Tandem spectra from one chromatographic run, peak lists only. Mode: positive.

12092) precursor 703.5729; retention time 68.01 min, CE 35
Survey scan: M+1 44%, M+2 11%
MAIN PEAKS, above 20% of base peak: [686.608 687.524]
OTHER PEAKS, below 20%: [301.365 317.969 358.787 369.357 388.170 450.534 518.403 525.083 558.685 584.941 617.757 627.534 647.447 656.980 668.334 669.444]

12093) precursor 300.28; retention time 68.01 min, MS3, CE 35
MAIN PEAKS, above 20% of base peak: [270.285 282.421]
OTHER PEAKS, below 20%: [109.071 123.134 235.219 240.350 247.377 252.671 253.381 254.406 264.326 265.282 272.474 283.347]

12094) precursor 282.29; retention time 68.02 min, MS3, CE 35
MAIN PEAKS, above 20% of base peak: [252.342 264.270 265.312]
OTHER PEAKS, below 20%: [80.829 92.731 99.991 107.035 109.194 112.208 120.954 125.102 135.144 149.068 170.153 184.364 211.053 221.369 225.072 247.074]

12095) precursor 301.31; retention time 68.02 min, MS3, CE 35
MAIN PEAKS, above 20% of base peak: [271.281 283.324]
OTHER PEAKS, below 20%: [240.169 254.156 255.410 265.275 266.264]

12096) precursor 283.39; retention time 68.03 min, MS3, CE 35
MAIN PEAKS, above 20% of base peak: [253.305 265.297]
OTHER PEAKS, below 20%: [91.186 94.992 96.038 107.958 109.033 121.011 122.016 123.987 137.113 184.464 185.344 198.067 210.315 211.158 212.167 225.263 248.339 255.575 266.481]

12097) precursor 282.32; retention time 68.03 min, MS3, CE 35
MAIN PEAKS, above 20% of base peak: [252.372 264.271]
OTHER PEAKS, below 20%: [90.919 92.900 94.995 96.959 107.104 109.052 114.072 121.019 122.826 124.032 125.191 135.112 137.062 137.880 149.149 153.865 156.186 164.911 178.918 182.193 205.190 236.247 238.366 247.376 253.199 265.392]

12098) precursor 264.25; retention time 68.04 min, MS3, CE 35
MAIN PEAKS, above 20% of base peak: [94.935 121.001 135.258 148.904 237.384 247.142]
OTHER PEAKS, below 20%: [123.065 151.156]

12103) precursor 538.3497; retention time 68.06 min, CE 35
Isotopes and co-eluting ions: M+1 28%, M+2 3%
MAIN PEAKS, above 20% of base peak: [520.449]
OTHER PEAKS, below 20%: [184.031]

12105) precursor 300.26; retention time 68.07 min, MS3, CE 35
MAIN PEAKS, above 20% of base peak: [270.359 282.298]
OTHER PEAKS, below 20%: [122.964 220.986 240.338 252.351 254.366 264.281 265.257 283.360]

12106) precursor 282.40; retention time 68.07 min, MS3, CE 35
MAIN PEAKS, above 20% of base peak: [252.278 264.274]
OTHER PEAKS, below 20%: [96.839 109.097 111.153 121.082 123.136 135.125 149.093 198.147 211.162 226.580 238.411 240.653 247.285 253.326 254.211 262.321 265.353]

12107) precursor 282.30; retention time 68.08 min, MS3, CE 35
MAIN PEAKS, above 20% of base peak: [247.244 252.321 264.280]
OTHER PEAKS, below 20%: [81.107 93.033 95.068 97.052 107.050 109.015 113.990 121.091 123.092 128.045 135.085 137.065 138.264 149.076 150.975 156.109 165.237 177.306 235.066 238.280 254.247 265.242]

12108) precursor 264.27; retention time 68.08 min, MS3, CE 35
MAIN PEAKS, above 20% of base peak: [64.077 83.150 121.042 142.112 148.945 164.936 168.108 182.353 234.865]
OTHER PEAKS, below 20%: [108.743 166.345 208.556 235.533 247.079]

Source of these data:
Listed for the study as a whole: food metagenome, blank sample
MS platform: LTQ-FT (Thermo Fisher Scientific)
Sample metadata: organism: food metagenome; food: Bread
Dataset: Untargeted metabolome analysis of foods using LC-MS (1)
